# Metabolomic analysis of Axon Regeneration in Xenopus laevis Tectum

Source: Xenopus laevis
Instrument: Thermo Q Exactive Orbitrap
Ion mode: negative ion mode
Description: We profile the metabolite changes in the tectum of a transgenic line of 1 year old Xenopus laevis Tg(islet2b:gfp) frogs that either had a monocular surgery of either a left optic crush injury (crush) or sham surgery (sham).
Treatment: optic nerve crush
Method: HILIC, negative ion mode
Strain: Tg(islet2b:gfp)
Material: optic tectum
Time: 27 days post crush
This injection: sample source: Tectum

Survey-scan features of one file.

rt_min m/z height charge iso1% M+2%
2.80 429.1453 2.8e3 - - -
2.80 121.9121 2.6e3 - - -
2.80 789.4478 2.4e3 - - -
2.80 234.7615 2.3e3 - - -
2.80 484.2645 2.2e3 - - -
2.80 468.0782 2.1e3 - - -
2.80 202.8693 2.0e3 - - -
2.82 195.8168 2.4e3 - - -
2.84 214.8327 2.4e3 - - -
2.87 181.8602 3.7e3 - - -
2.91 190.9280 4.5e4 - - -
2.91 180.9725 2.9e4 - - -
2.91 167.8360 1.8e4 - - -
2.91 178.8149 1.4e4 - - -
2.91 129.9748 1.0e4 - - -
2.91 316.9482 9.4e3 - - -
2.91 221.8523 8.7e3 - - -
2.91 156.0558 6.9e3 - - -
2.93 92.0058 4.1e4 - - -
2.93 186.1032 3.7e4 - - -
2.93 196.8110 3.5e4 1 11 -
2.93 157.8704 3.4e4 - - -
2.93 139.0010 3.0e4 - - -
2.93 158.8460 3.0e4 - - -
2.93 255.8223 2.9e4 - - -
2.93 257.8194 2.8e4 - - -
2.93 107.9927 2.2e4 - - -
2.93 189.9311 1.3e4 - - -
2.93 105.9593 1.2e4 - - -
2.93 231.9316 1.2e4 - - -
2.93 258.9850 9.9e3 - - -
2.93 105.0182 9.5e3 - - -
2.93 102.9557 9.1e3 - - -
2.93 179.9022 9.0e3 - - -
2.93 182.8961 8.1e3 - - -
2.93 138.0046 7.5e3 - - -
2.93 264.9347 7.0e3 - - -
2.93 195.8154 6.1e3 - - -
2.93 226.8014 5.8e3 - - -
2.93 118.0135 5.6e3 - - -
2.93 445.6758 5.4e3 - - -
2.93 119.9459 5.2e3 - - -
2.93 192.9284 5.0e3 - - -
2.93 215.1381 4.9e3 - - -
2.93 467.7162 4.9e3 - - -
2.93 215.8683 4.8e3 - - -
2.93 469.7130 4.8e3 - - -
2.93 258.9161 4.5e3 - - -
2.93 159.8444 4.2e3 - - -
2.93 131.9893 3.8e3 - - -
2.93 87.7191 3.7e3 - - -
2.93 789.4744 3.7e3 - - -
2.93 199.7990 3.7e3 - - -
2.93 163.9075 2.8e3 - - -
2.93 194.9238 2.7e3 - - -
2.93 141.8934 2.6e3 - - -
2.93 209.0040 2.4e3 - - -
2.94 294.9825 1.2e4 - - -
2.94 259.0013 5.1e3 - - -
2.94 345.9829 1.8e3 - - -
2.96 128.9586 3.2e4 - - -
2.96 391.1894 2.1e4 1 23 -
2.96 248.9607 1.9e4 - - -
2.96 300.0971 1.3e4 1 13 -
2.96 418.0814 1.3e4 - - -
2.96 314.1127 1.1e4 1 14 -
2.96 172.0836 9.9e3 - - -
2.96 345.1837 9.3e3 - - -
2.96 135.0191 5.2e3 - - -
2.96 231.0710 4.6e3 - - -
2.96 181.8601 4.6e3 - - -
2.96 311.9558 2.8e3 - - -
2.96 87.7178 2.1e3 - - -
2.96 459.1769 2.0e3 - - -
2.96 498.2804 1.9e3 - - -
2.98 224.9827 2.5e4 - - -
2.98 84.9894 2.2e4 - - -
2.98 148.9517 1.8e4 - - -
2.98 208.9876 1.1e4 - - -
2.98 180.9888 6.4e3 - - -
2.98 248.9734 4.7e3 - - -
2.98 337.0815 4.5e3 - - -
2.98 118.9914 3.5e3 - - -
2.98 141.8943 1.9e3 - - -
3.00 112.9826 1.0e4 - - -
3.03 194.9882 2.1e4 - - -
3.03 296.9818 4.5e3 - - -
3.03 226.9784 3.7e3 - - -
3.03 329.1317 2.9e3 - - -
3.03 419.0848 2.8e3 - - -
3.03 230.9861 1.8e3 - - -
3.05 144.9909 2.4e4 - - -
3.05 181.8602 5.2e3 - - -
3.05 171.8703 4.8e3 - - -
3.05 518.0749 3.2e3 - - -
3.05 408.1795 3.2e3 - - -
3.05 197.9628 2.7e3 - - -
3.07 305.9636 4.6e4 1 13 86
3.07 186.1032 4.0e4 - - -
3.07 421.2273 3.9e4 1 29 6
3.07 257.8194 3.9e4 - - -
3.07 439.6848 3.8e4 - - -
3.07 200.1189 3.6e4 - - -
3.07 196.8110 3.5e4 - - -
3.07 441.6817 3.5e4 - - -
3.07 107.9927 3.1e4 - - -
3.07 172.8673 2.8e4 - - -
3.07 125.8993 2.6e4 1 12 -
3.07 248.9607 2.6e4 - - -
3.07 159.8687 2.3e4 - - -
3.07 443.6789 2.3e4 - - -
3.07 135.9700 2.2e4 - - -
3.07 102.9557 2.0e4 - - -
3.07 105.0182 1.8e4 - - -
3.07 189.9311 1.7e4 - - -
3.07 191.8547 1.7e4 - - -
3.07 437.6879 1.7e4 - - -
3.07 129.9748 1.7e4 - - -
3.07 186.0015 1.6e4 - - -
3.07 259.8166 1.6e4 - - -
3.07 224.8034 1.6e4 - - -
3.07 105.9593 1.5e4 - - -
3.07 383.1576 1.5e4 - - -
3.07 298.0968 1.4e4 - - -
3.07 146.9378 1.3e4 - - -
3.07 228.9940 1.3e4 - - -
3.07 114.9887 1.3e4 - - -
3.07 196.9467 1.3e4 - - -
3.07 316.9483 1.2e4 - - -
3.07 206.0126 1.2e4 - - -
3.07 219.8552 1.1e4 - - -
3.07 264.9348 1.0e4 - - -
3.07 222.0802 9.6e3 - - -
3.07 325.1847 9.3e3 - - -
3.07 118.0135 9.3e3 - - -
3.07 284.0812 9.1e3 - - -
3.07 445.6758 8.4e3 - - -
3.07 260.1408 8.2e3 - - -
3.07 467.7161 8.2e3 - - -
3.07 232.1091 7.8e3 - - -
3.07 126.9349 7.6e3 - - -
3.07 332.9225 7.6e3 - - -
3.07 159.8445 7.3e3 - - -
3.07 192.9285 7.2e3 - - -
3.07 248.8872 6.8e3 - - -
3.07 321.1031 6.7e3 - - -
3.07 104.9528 6.7e3 - - -
3.07 311.1691 6.6e3 - - -
3.07 112.9815 6.3e3 - - -
3.07 182.9881 6.2e3 - - -
3.07 246.1249 6.0e3 - - -
3.07 140.9119 5.8e3 - - -
3.07 146.9651 5.5e3 - - -
3.07 150.9408 5.4e3 - - -
3.07 238.9318 5.3e3 - - -
3.07 94.9239 4.8e3 - - -
3.07 87.7148 4.7e3 - - -
3.07 146.9075 4.6e3 - - -
3.07 267.9532 4.6e3 - - -
3.07 297.1533 4.5e3 - - -
3.07 145.9409 4.5e3 - - -
3.07 170.9436 4.4e3 - - -
3.07 208.8370 3.8e3 - - -
3.07 789.4270 3.8e3 - - -
3.07 302.0287 3.7e3 - - -
3.07 121.9430 3.6e3 - - -
3.07 112.9719 3.5e3 - - -
3.07 219.0905 3.4e3 - - -
3.07 258.8193 3.4e3 - - -
3.07 411.6534 3.2e3 - - -
3.07 150.0024 3.1e3 - - -
3.07 115.0026 3.1e3 - - -
3.07 230.7663 2.8e3 - - -
3.07 452.9235 2.8e3 - - -
3.07 212.8816 2.7e3 - - -
3.07 197.8355 2.6e3 - - -
3.07 188.8971 2.6e3 - - -
3.07 432.0969 2.5e3 - - -
3.07 418.6058 2.4e3 - - -
3.07 308.7696 2.2e3 - - -
3.07 206.8399 2.1e3 - - -
3.07 264.1357 1.9e3 - - -
3.08 273.8275 2.9e3 - - -
3.12 105.0182 1.6e4 - - -
3.12 235.9261 1.1e4 - - -
3.12 132.8692 9.3e3 - - -
3.12 203.8441 6.3e3 - - -
3.12 162.8350 6.1e3 - - -
3.12 222.8298 5.2e3 - - -
3.12 224.8268 4.6e3 - - -
3.12 188.9327 4.4e3 - - -
3.12 217.8654 4.2e3 - - -
3.12 245.7928 3.2e3 - - -
3.12 181.8369 3.0e3 - - -
3.12 286.7411 2.9e3 - - -
3.12 316.8014 2.9e3 - - -
3.12 789.4442 2.7e3 - - -
3.12 336.8594 2.6e3 - - -
3.12 160.9945 2.1e3 - - -
3.12 310.9621 2.1e3 - - -
